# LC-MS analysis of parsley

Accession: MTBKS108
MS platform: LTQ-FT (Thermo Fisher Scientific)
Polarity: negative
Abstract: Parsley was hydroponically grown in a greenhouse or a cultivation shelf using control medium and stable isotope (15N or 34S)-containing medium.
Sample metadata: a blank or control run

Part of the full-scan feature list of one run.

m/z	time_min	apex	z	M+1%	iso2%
703.5746	102.52	2.4e3	-	-	-
584.3563	102.52	2.2e3	-	-	-
471.2918	102.52	1.7e3	-	-	-
712.5407	102.52	1.5e3	-	-	-
325.1405	102.52	1.4e3	-	-	-
480.2814	102.52	1.4e3	-	-	-
263.2147	102.52	1.2e3	-	-	-
707.5171	102.52	1.1e3	-	-	-
641.5741	102.56	1.8e3	-	-	-
851.5170	102.56	1.7e3	-	-	-
501.0152	102.56	1.4e3	-	-	-
634.2924	102.56	1.4e3	-	-	-
939.8260	102.56	1.3e3	-	-	-
747.8722	102.56	1.2e3	-	-	-
442.2841	102.61	2.3e3	-	-	-
368.4960	102.61	2.2e3	-	-	-
1042.2471	102.61	2.1e3	-	-	-
1025.2553	102.61	1.6e3	1	93	-
422.7970	102.61	1.3e3	-	-	-
527.0769	102.61	1.3e3	-	-	-
540.3220	102.61	1.2e3	-	-	-
677.4858	102.61	1.1e3	-	-	-
489.2082	102.65	1.4e3	-	-	-
450.3170	102.65	1.3e3	-	-	-
443.2506	102.65	1.1e3	-	-	-
453.2612	102.69	2.0e3	-	-	-
584.3566	102.69	1.9e3	-	-	-
276.3824	102.69	1.4e3	-	-	-
483.2902	102.69	1.3e3	-	-	-
973.8320	102.69	1.3e3	-	-	-
240.3316	102.69	1.3e3	-	-	-
1019.8200	102.73	2.6e3	1	77	-
409.2625	102.73	1.9e3	-	-	-
517.5970	102.73	1.5e3	-	-	-
963.5450	102.73	1.5e3	-	-	-
1000.8668	102.73	1.5e3	-	-	-
844.0950	102.73	1.4e3	-	-	-
473.2533	102.73	1.3e3	-	-	-
455.2606	102.73	1.1e3	-	-	-
397.1998	102.73	1.1e3	-	-	-
545.2920	102.73	9.4e2	-	-	-
767.4991	102.77	2.6e3	-	-	-
705.5543	102.77	1.8e3	-	-	-
545.2834	102.77	1.7e3	-	-	-
775.5203	102.77	1.6e3	-	-	-
559.8905	102.77	1.5e3	-	-	-
449.3821	102.77	1.5e3	-	-	-
325.1588	102.77	1.2e3	-	-	-
955.6061	102.77	8.8e2	-	-	-
443.2344	102.82	2.1e3	-	-	-
313.2386	102.82	2.1e3	-	-	-
345.4732	102.82	2.1e3	-	-	-
713.5223	102.82	1.9e3	-	-	-
269.2122	102.82	1.7e3	-	-	-
759.6369	102.82	1.7e3	-	-	-
394.8273	102.82	1.6e3	-	-	-
721.5120	102.82	1.4e3	-	-	-
837.6150	102.82	1.3e3	-	-	-
389.2369	102.82	1.3e3	-	-	-
706.5206	102.82	1.1e3	-	-	-
703.4931	102.86	2.5e3	-	-	-
645.5502	102.86	2.4e3	-	-	-
651.3016	102.86	2.2e3	-	-	-
510.1879	102.86	1.7e3	-	-	-
325.1440	102.86	1.5e3	-	-	-
659.5296	102.86	1.4e3	-	-	-
339.2363	102.86	1.2e3	-	-	-
481.5659	102.86	1.1e3	-	-	-
829.5485	102.86	1.1e3	-	-	-
514.2365	102.86	9.3e2	-	-	-
519.2411	102.90	2.4e3	-	-	-
473.2708	102.90	1.9e3	-	-	-
368.4993	102.90	1.9e3	-	-	-
514.2428	102.90	1.8e3	-	-	-
435.2424	102.90	1.7e3	-	-	-
345.4676	102.90	1.5e3	-	-	-
679.5011	102.90	1.3e3	-	-	-
743.5264	102.90	1.2e3	-	-	-
707.3104	102.90	8.9e2	-	-	-
513.2275	102.94	1.6e3	-	-	-
517.2801	102.94	1.1e3	-	-	-
444.9732	102.99	2.3e3	-	-	-
502.4977	102.99	2.2e3	-	-	-
325.1501	102.99	1.7e3	-	-	-
516.7298	102.99	1.5e3	-	-	-
542.1600	102.99	1.0e3	-	-	-
481.0293	102.99	9.0e2	-	-	-
575.2486	102.99	7.6e2	-	-	-
506.3794	103.03	2.1e3	-	-	-
503.2818	103.03	1.4e3	-	-	-
594.9639	103.03	1.2e3	-	-	-
1102.7622	103.03	1.1e3	-	-	-
414.2344	103.03	9.7e2	-	-	-
502.5168	103.07	1.8e3	-	-	-
734.5520	103.07	1.3e3	-	-	-
945.5780	103.07	1.2e3	-	-	-
394.8326	103.07	1.0e3	-	-	-
445.2330	103.07	9.5e2	-	-	-
677.4868	103.07	8.7e2	-	-	-
705.5175	103.12	2.4e3	-	-	-
